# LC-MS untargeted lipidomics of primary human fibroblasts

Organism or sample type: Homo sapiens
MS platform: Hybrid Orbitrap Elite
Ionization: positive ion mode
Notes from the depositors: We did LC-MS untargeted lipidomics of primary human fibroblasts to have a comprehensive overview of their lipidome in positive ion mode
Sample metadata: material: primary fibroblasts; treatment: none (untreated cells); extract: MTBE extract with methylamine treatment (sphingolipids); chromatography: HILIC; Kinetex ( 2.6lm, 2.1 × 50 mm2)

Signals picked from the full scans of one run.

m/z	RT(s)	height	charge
582.436	162	9.0e3	-
223.217	162	6.7e3	-
654.457	162	6.4e3	-
429.340	162	5.9e3	-
352.306	162	4.8e3	-
414.321	162	1.4e4	-
488.358	162	9.1e3	-
558.400	162	8.0e3	-
395.363	162	6.0e3	-
1146.331	162	4.4e3	-
215.128	162	4.0e3	-
383.363	163	1.9e4	1
672.526	163	1.7e4	-
413.362	163	8.0e3	-
474.342	163	8.0e3	-
515.413	163	7.1e3	-
296.207	163	6.7e3	-
332.999	163	6.1e3	-
685.202	163	6.1e3	-
357.263	163	6.0e3	-
862.786	163	5.1e3	-
732.547	163	5.0e3	-
598.395	163	4.6e3	-
445.371	163	4.2e3	-
490.337	163	4.1e3	-
357.311	164	2.3e4	-
430.352	164	1.5e4	-
514.373	164	1.4e4	-
282.290	164	1.1e4	-
586.431	164	8.4e3	-
386.290	164	7.8e3	-
293.295	164	6.2e3	-
686.541	164	6.0e3	-
371.279	164	5.9e3	-
907.260	164	4.9e3	-
444.404	165	1.7e4	-
284.233	165	1.4e4	-
416.301	165	1.1e4	-
586.394	165	8.0e3	-
363.253	165	7.6e3	-
808.739	165	6.5e3	-
476.321	165	6.0e3	-
217.162	165	5.7e3	-
446.347	165	5.6e3	-
543.408	165	5.5e3	-
363.172	165	5.0e3	-
324.217	166	1.9e4	-
327.078	166	1.4e4	-
213.160	166	9.6e3	-
482.405	166	8.5e3	-
557.424	166	5.3e3	-
344.035	166	4.4e3	-
231.170	167	1.6e4	-
373.306	167	1.0e4	-
673.529	167	9.2e3	-
372.294	167	7.9e3	-
279.280	167	7.5e3	-
453.441	167	6.4e3	-
298.347	167	5.7e3	-
299.258	167	5.0e3	-
385.295	167	4.9e3	-
711.070	167	2.3e4	-
715.064	167	2.2e4	-
709.073	167	1.8e4	-
713.067	167	1.8e4	-
287.208	167	1.3e4	-
717.061	167	9.1e3	-
337.249	167	6.0e3	-
234.134	167	5.5e3	-
383.279	167	5.1e3	-
714.390	168	1.2e4	-
599.253	168	6.9e3	-
245.186	168	6.9e3	-
283.175	168	6.5e3	-
207.159	168	6.4e3	-
213.123	168	5.2e3	-
668.646	168	5.2e3	-
742.421	169	1.4e4	1
722.511	169	1.2e4	-
850.786	169	6.4e3	-
446.311	169	5.9e3	-
792.606	169	5.5e3	-
398.326	169	5.3e3	-
268.202	170	2.1e4	-
353.252	170	1.3e4	-
384.347	170	1.1e4	-
280.163	170	1.1e4	-
277.143	170	8.8e3	-
496.421	170	7.6e3	-
356.280	170	6.6e3	-
760.219	170	5.6e3	-
251.176	170	5.4e3	-
413.266	170	4.7e3	-
584.452	171	1.0e4	-
570.400	171	9.8e3	-
530.405	171	8.9e3	-
283.098	171	8.0e3	-
568.421	171	8.0e3	-
546.400	171	7.9e3	-
506.347	171	6.3e3	-
